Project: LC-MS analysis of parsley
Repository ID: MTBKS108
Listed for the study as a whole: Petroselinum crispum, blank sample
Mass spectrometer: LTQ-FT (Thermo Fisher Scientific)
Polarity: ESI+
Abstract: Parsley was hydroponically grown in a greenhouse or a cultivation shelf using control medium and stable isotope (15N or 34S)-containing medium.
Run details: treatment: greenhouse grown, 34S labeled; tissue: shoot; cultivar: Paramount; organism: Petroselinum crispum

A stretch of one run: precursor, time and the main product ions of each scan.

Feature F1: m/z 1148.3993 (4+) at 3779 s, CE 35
**>33%** 649.3519 693.7371 788.9146 789.2528 789.8483 891.9755 995.6940 1660.1917 1690.2329 1761.3027 1761.9863 1841.5057 1876.2423 1908.6414 1909.5990 1988.4014 1992.0177 1997.0317
**8-33%** 319.4052 402.6550 480.4874 487.3457 524.2841 537.4509 552.6739 671.5146 692.8921 736.9899 892.4882 994.9085 1686.2787 1687.9180 1688.3909 1717.8712 1760.1775 1878.8488

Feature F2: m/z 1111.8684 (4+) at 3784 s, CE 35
**>33%** 648.3392 704.8833 705.3852 1519.3699 1519.8718 1520.3695 1520.8739
**8-33%** 591.7988 592.2991 648.8429 649.3392 705.8849 1013.5787 1013.9156 1014.2561 1364.7657 1365.2623 1365.7551 1409.7711 1518.8689 1521.3776 1521.8690 1841.5275
**<8%** 592.7994 639.3360 639.8358 695.8785 696.3820 696.8832 706.3888 859.9971 1013.2496 1408.7523 1518.3549 1576.4547 1576.8954

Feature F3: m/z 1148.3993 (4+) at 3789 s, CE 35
**>33%** 627.9797 789.2465 1841.4858 1988.1794
**8-33%** 328.6125 403.1469 552.4232 607.7558 649.3542 649.4770 690.8245 850.0176 1080.7021 1092.2472 1092.6277 1103.8652 1104.2592 1955.3666

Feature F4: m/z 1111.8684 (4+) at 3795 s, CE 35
**>33%** 409.2691 552.5090 649.9421 789.2581 1003.6873 1004.4910 1053.8179 1295.6990 1481.5874 1841.4344 1988.2268 1989.4839
**8-33%** 315.7213 334.7324 334.8296 422.3906 422.6939 430.6923 459.0224 480.0987 480.3648 564.5068 564.7808 603.9180 613.4195 614.0591 649.6736 844.6927 920.9828 1052.0461 1118.7325 1261.6377 1483.4346 1640.4200 1751.6174 1990.1401

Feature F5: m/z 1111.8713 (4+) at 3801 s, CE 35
**>33%** 315.7372 340.8954 425.2304 434.0999 446.5050 474.0244 474.1284 480.3681 493.9164 502.1584 526.0494 613.5685 665.0648 768.3746 900.5372 1092.7831 1128.1440 1132.9965 1539.7677 1642.6693 1643.1985 1645.0908 1697.4069 1699.0009 1763.9579 1768.0317 1787.4513 1837.3293 1841.5466 1845.0323 1846.5603 1847.3005 1987.6792 1988.3569 1990.2758 1991.9791

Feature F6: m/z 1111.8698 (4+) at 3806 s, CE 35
**>33%** 356.4711 380.9037 381.0251 381.0537 394.6301 442.2501 479.5629 564.8351 581.5458 613.9132 614.0549 667.3651 692.1004 692.2428 692.3301 714.4601 789.2589 849.9745 873.0070 1004.5084 1541.5490 1559.1680 1620.4976 1710.8925 1763.9121 1789.8894 1791.3790 1792.1500 1991.8363 1998.1565 1999.2399
**8-33%** 442.1567 714.8071 781.1082 1625.3456 1764.8367

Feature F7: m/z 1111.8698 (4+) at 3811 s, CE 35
**>33%** 704.8828 1519.8611 1520.3740 1520.8831 1521.4004 1988.1967
**8-33%** 298.6381 315.6276 334.8297 338.5811 480.0942 530.6140 648.8315 690.2625 705.3875 849.9628 939.7621 940.4696 1123.2817 1123.6919 1134.6177 1313.0602 1345.9633 1400.1357 1518.8203 1519.3132 1610.3663 1612.2478 1614.4689 1829.2490 1831.3146 1832.8854 1841.4012 1872.0653 1872.8175 1986.0820

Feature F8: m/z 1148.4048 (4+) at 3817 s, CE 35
**>33%** 315.7108 413.8353 442.0025 544.2624 552.5888 789.2382 849.9439 1004.4420 1227.6688 1309.8180 1314.6807 1317.2743 1988.3369 1991.8903
**8-33%** 379.9689 380.0954 380.1324 394.5186 442.0909 443.1406 546.0312 546.1639 552.5051 644.7552 689.7764 690.1542 704.3993 744.8065 745.1971 809.4028 850.3742 1311.6931 1850.2084 1850.9022 1852.4418 1853.7239

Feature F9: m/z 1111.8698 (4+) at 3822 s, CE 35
**>33%** 356.4710 381.0222 441.7389 699.0896 849.9582 1227.6786 1376.6084 1541.3042 1682.1971 1841.5339 1987.2585 1988.2469 1989.0996
**8-33%** 334.7947 357.6250 388.7630 441.6300 448.4573 480.4615 526.0913 580.3340 581.3779 614.1688 623.6285 690.3600 696.7844 698.9199 699.2603 1104.5909 1375.7943 1379.6278 1380.5767 1542.2336 1544.4659 1837.1345

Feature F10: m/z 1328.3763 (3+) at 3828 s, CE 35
**>33%** 381.0229 387.9677 409.3133 441.8806 511.1230 775.9713 854.0847 854.9000 863.6606 1249.9980 1381.1307 1747.4482 1752.5792 1809.0951 1817.2638 1837.9575 1840.7664 1841.5005 1987.9481 1988.7343
**8-33%** 409.2775 527.7166 747.5007 757.2457 757.4589 863.2133 1023.5499 1023.9756 1024.3210 1234.7057 1234.9482 1835.7164

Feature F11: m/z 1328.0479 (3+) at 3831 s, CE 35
**>33%** 394.6295 413.4293 424.9800 480.4797 849.9580 896.7878 1381.1353 1682.2670 1841.4836 1858.2372 1890.1173 1988.4054 1991.9114
**8-33%** 441.8498 445.0399 445.1553 590.4754 590.7518 590.8314 632.9718 636.5306 736.3738 842.3267 864.3644 1380.5127 1444.5312 1446.5345 1763.0283 1764.5933 1838.9323 1994.5890 1999.3518 1999.8356

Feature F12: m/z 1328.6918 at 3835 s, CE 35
**>33%** 381.0198 626.2288 773.2975 774.3068 1038.4485 1039.4458 1203.6600 1204.1761
**8-33%** 493.1903 624.2363 771.3007 772.3073 773.8941 849.9357 1036.4498 1037.4547 1039.0609 1069.0765 1069.5562 1071.2754 1071.7662 1119.3082 1119.6245 1119.9650 1120.3375 1120.6514 1120.9683 1169.5502 1178.1393 1179.4438 1202.7025 1203.1454 1204.6736 1217.1677 1268.6062 1269.6276

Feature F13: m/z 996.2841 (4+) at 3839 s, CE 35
**>33%** 381.0265 789.2501 849.9543 1841.5121 1991.8342
**8-33%** 334.7926 334.8079 377.6441 377.7325 422.5810 434.4109 494.7076 519.0869 519.2964 525.4048 525.6209 574.2330 581.0682 588.5372 650.1129 684.8770 685.6595 690.2909 829.2333 849.7305 876.3100 876.8121 947.7318 1105.5013 1348.9091 1349.6744 1689.0090 1690.1267 1741.8264 1743.3105 1745.2039

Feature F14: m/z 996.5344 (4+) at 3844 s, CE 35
**>33%** 309.8563 309.9082 381.0254 471.6158 526.1329 576.4988 581.2800 586.0753 650.1518 789.2231 849.9516 976.3165 1015.2586 1118.5795 1120.6311 1381.1492 1988.2407 1988.9408 1989.8042
**8-33%** 300.8179 340.8547 387.2232 560.2280 560.2934 560.5501 561.0711 595.7710 649.8228 662.2228 662.7430 701.3934 739.2960 761.3818 928.5941 1120.0471 1475.5804

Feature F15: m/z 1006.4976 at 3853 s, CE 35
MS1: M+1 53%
**>33%** 381.0457 425.4294 491.1994 687.1178 987.4984 988.4915
**8-33%** 327.7147 389.9190 389.9915 409.2014 441.9668 463.0751 480.3304 491.1144 618.9101 687.2784 687.5087 693.4817 693.7786 900.7581 901.2011 903.5569 986.6410

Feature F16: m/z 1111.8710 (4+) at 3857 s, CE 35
**>33%** 381.0363 451.4453 558.3412 789.2794 849.9274 1381.1849 1450.2373 1541.3044 1578.4865 1992.6190
**8-33%** 324.8831 366.6652 366.7234 381.9109 409.1178 495.1812 495.3914 495.5731 545.1393 558.5323 736.1993 850.2680 890.2625 891.0306 919.7524 919.9706 998.3375 1000.0510 1078.4139 1382.7426 1692.5341 1693.1343 1697.2488 1872.4500 1984.7140 1988.1805

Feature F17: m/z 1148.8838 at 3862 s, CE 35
**>33%** 334.8614 381.0358 526.1989 646.2007 736.6033 746.9355 887.6444 920.2902 961.5305 1006.9943
**8-33%** 399.0471 399.1082 399.1773 409.4403 476.7592 480.2689 532.8207 646.5229 650.1105 677.5215 736.3096 746.6769 818.5534 846.7492 847.4172 847.6886 920.7855 921.2560 1007.6906 1008.0466 1104.5856

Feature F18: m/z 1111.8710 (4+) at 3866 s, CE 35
**>33%** 381.0257 789.2493 849.9683 970.4832 1519.3480 1841.5350 1988.2571 1994.2144
**8-33%** 444.8328 480.4641 527.6078 527.8494 527.9621 554.4010 558.5447 610.6342 610.7079 613.7767 741.7289 742.0578 827.4423 827.6886 851.9423 969.3680 1071.9307 1072.8593 1279.3442 1279.6207 1986.3926 1991.0580 1991.7083 1995.9248

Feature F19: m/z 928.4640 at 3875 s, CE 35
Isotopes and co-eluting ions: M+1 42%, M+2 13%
**>33%** 766.4141
**8-33%** 643.3980 677.3649 748.4011
**<8%** 747.8967 765.4144 874.4532

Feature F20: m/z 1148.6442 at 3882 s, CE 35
**>33%** 327.7412 381.0326 426.2161 519.0591 649.9545 849.9812
**8-33%** 350.0605 387.4778 387.7478 426.3993 650.1223 763.0729 768.0414 789.2907

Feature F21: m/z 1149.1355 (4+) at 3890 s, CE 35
**>33%** 381.0475 442.0248 789.2983 849.9986 1335.2582 1381.2065 1682.1923 1841.5906 1988.3007
**8-33%** 356.4719 480.4260 542.2297 552.4016 552.5409 657.6559 657.9547 933.1250 933.3170 959.1973 1038.0233 1334.7549 1335.7706 1381.8864 1496.2029 1542.5400 1543.8937 1574.0453 1634.2913 1635.4303 1636.2277 1636.6459 1637.9377 1686.0452 1731.5010 1839.7072 1986.2825

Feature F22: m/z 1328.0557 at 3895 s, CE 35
**>33%** 372.6911 381.0145 381.0394 409.2359 409.3161 410.3151 441.9147 441.9732 552.3987 640.4217 649.9477 668.0408 668.4489 690.5647 728.8130 1104.1444 1147.4218 1227.7780
**8-33%** 372.8328 414.7804 563.2274 650.1889 690.2543 1169.0275

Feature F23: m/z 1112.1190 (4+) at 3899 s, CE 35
**>33%** 330.6523 387.0830 409.7381 444.0535 480.4498 648.3284 789.2555 1423.5428 1514.3541 1541.2373 1835.6321 1841.5176 1988.3171
**8-33%** 334.8322 361.3379 381.0175 381.0450 501.9596 503.6813 583.9658 611.2175 611.3200 613.9158 638.6357 649.9384 690.1579 777.0439 777.8668 777.9512 892.1774 979.3542 1105.2568 1512.7448 1665.0319 1980.0725 1986.2770

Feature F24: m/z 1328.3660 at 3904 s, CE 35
**>33%** 381.0259 384.1487 581.3959 649.6530 689.8300 690.3416 717.2847 892.2454 893.6289
**8-33%** 409.1787 478.7070 478.7822 492.9217 492.9545 649.8677 671.3433 688.9708 716.2911 716.9709 736.2407

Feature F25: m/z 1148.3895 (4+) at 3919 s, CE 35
**>33%** 381.0359 384.0923 632.2816 789.2921 849.9897 1113.4080 1227.7410 1334.7743 1335.2957 1380.0312 1381.2136 1690.1128 1841.5516
**8-33%** 346.6172 415.4962 415.7181 428.5219 428.6000 448.0989 460.4357 460.5368 561.3348 578.8124 578.9473 631.6769 631.9650 656.1715 690.5169 873.2885 1227.3099 1229.6396 1389.0251 1501.4087 1503.6147 1530.7611 1570.7919

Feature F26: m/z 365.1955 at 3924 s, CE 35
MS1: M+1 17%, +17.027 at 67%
**>33%** 91.0278 124.0781 156.8721 156.8992 191.8194 191.8518 211.8447 241.9489 242.0144 249.9593 347.1827

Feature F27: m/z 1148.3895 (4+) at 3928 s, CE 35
**>33%** 381.0188 480.4523 526.2151 581.5363 603.8806 649.6697 766.0789 850.0038 1227.7462 1256.7244 1334.2794 1334.8732 1381.1785 1682.1147 1841.4623 1988.3074 1998.5558
**8-33%** 317.9651 422.9319 480.5085 518.9124 542.5514 581.4555 590.1161 727.4911 766.2590 1023.8606 1024.9205 1252.6272 1335.2715 1838.6415 1845.5635 1978.3497 1991.6223 1994.5164 1995.5164

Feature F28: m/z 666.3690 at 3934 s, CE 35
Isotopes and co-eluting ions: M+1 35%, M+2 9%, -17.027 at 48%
**>33%** 181.0765 181.0864 235.0823 235.1028 241.1161 255.7621 299.1880 299.2430 308.9249 381.0209 381.0361 382.9659 383.0075 394.1648 394.2949 414.8004 414.8665 469.2761 508.5731 516.4565 516.5187 543.1962 543.3435 559.5027 621.5521 621.8259 640.1732 640.5671 650.0801

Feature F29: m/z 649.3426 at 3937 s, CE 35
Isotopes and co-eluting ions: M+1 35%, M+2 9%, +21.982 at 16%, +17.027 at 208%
**>33%** 167.9289 167.9494 167.9627 173.2155 187.8065 300.7949 306.2177 306.2820 315.7098 324.7531 324.7773 409.4553 452.7266 452.8056 467.0963 497.8891 571.7177 614.0080

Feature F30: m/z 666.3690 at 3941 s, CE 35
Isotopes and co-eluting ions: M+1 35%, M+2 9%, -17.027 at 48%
**>33%** 200.2478 265.9216 347.2182 356.2349 381.0339 449.2167 455.4297 455.6900 469.2762 480.1797 517.9453 581.1511
**8-33%** 174.1544 347.0210 347.0589 347.1589 376.2463 455.5228 498.4235 498.5556 517.8270 580.4375

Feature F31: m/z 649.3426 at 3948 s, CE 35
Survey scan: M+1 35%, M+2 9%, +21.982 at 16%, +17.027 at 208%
**>33%** 381.0362 439.7007 457.7538
**8-33%** 203.1430 241.1326 241.1418 321.7278 327.3877 334.8384 368.7838 413.2147 441.7544 443.3412 480.4475 514.2059 523.4550 523.5621 523.6364 523.7252 525.9807 541.0564 552.0419 552.3395 595.9182 596.0622 596.2180 613.5234 614.0197 617.7726

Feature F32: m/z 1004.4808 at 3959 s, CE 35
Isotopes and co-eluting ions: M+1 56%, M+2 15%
**>33%** 696.3821 843.4344
**8-33%** 381.0322 573.3663 695.3793 789.2350 842.4274
**<8%** 287.3306 356.1646 356.1728 356.2799 466.4240 526.0962 526.4316 526.5062 526.6058 596.9388 597.4635 605.8549 613.9985 690.4744 696.2147 736.7496 789.5180 841.7012 843.1397

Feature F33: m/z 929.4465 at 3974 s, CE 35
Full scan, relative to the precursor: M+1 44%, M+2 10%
**>33%** 767.3974
**8-33%** 644.3802 678.3486 749.3898 766.4014
**<8%** 381.0232 789.2510 791.4163 875.4119 893.4279

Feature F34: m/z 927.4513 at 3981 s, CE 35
**>33%** 765.4024
**8-33%** 676.3610 789.2584
**<8%** 256.9738 304.0247 304.0875 349.1000 350.1450 385.1045 401.7969 401.9243 424.3809 424.5222 441.8226 447.7055 453.0442 492.3429 502.0306 502.3907 524.5248 524.5477 526.3907 581.2609 581.6662 619.3653 632.4701 633.0296 668.9972 669.1697 691.7859 745.6755 824.1543 833.8779 834.3954 874.9852

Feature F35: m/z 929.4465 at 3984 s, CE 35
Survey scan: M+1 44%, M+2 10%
**>33%** 768.4026
**8-33%** 412.7607 442.0262 480.3593 576.4155 576.5115 576.7321 577.2071 592.6939 592.9598 694.2092 709.1351 849.9481 850.1025 894.4131 920.7770

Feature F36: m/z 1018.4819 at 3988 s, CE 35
**>33%** 310.0867 856.4458
**8-33%** 727.3954 838.4399 849.9816 855.4549 889.4625 920.8280
**<8%** 309.8161 345.9321 381.1002 493.1865 556.5327 581.2628 581.4857 613.9728 735.7990 780.9326 788.8797 837.9566 845.2673 854.7455 854.9631 924.6269 999.5260

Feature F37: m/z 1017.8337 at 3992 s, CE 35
**>33%** 283.8718 300.0207 374.3790 394.6547 407.1960 512.4954 525.9541 526.2274 529.3603 580.9868 613.3972 700.9737 713.0952 770.4308 789.2915 791.4017 849.9999
**8-33%** 323.8348 334.7233 334.8899 374.2667 379.0575 403.2498 407.1346 421.7121 526.1313 581.4952 701.5378 702.0221 713.1887 718.8813 718.9800 719.2088 736.4125 790.7966 791.7874

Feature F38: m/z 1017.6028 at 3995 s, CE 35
**>33%** 292.7968 356.4332 381.0391 404.1688 404.1809 439.1983 525.8689 580.8730 604.1016 676.6243 850.0068 920.8201 921.6143 949.3291 949.9247
**8-33%** 292.7549 356.3120 380.8957 408.1537 480.3882 581.2896

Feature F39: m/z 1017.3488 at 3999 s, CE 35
**>33%** 308.0919 381.0498 725.4008 849.9890 854.4522 939.0477
**8-33%** 294.9367 341.3084 341.3512 381.2703 409.2411 430.9867 431.2817 441.9863 442.1147 442.1613 449.3923 455.4721 456.8479 462.0768 462.2943 480.4167 510.1200 552.4396 581.2648 655.7143 655.9307 690.7378 939.3106 983.5800

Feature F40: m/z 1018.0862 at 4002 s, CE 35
**>33%** 381.0309 517.1266 789.2614 849.9745 855.4532
**8-33%** 353.6774 378.6641 411.7537 414.7091 456.2851 456.3594 456.4273 481.9532 515.4835 515.5741 526.2491 690.7407 694.4231 694.8195 736.4737
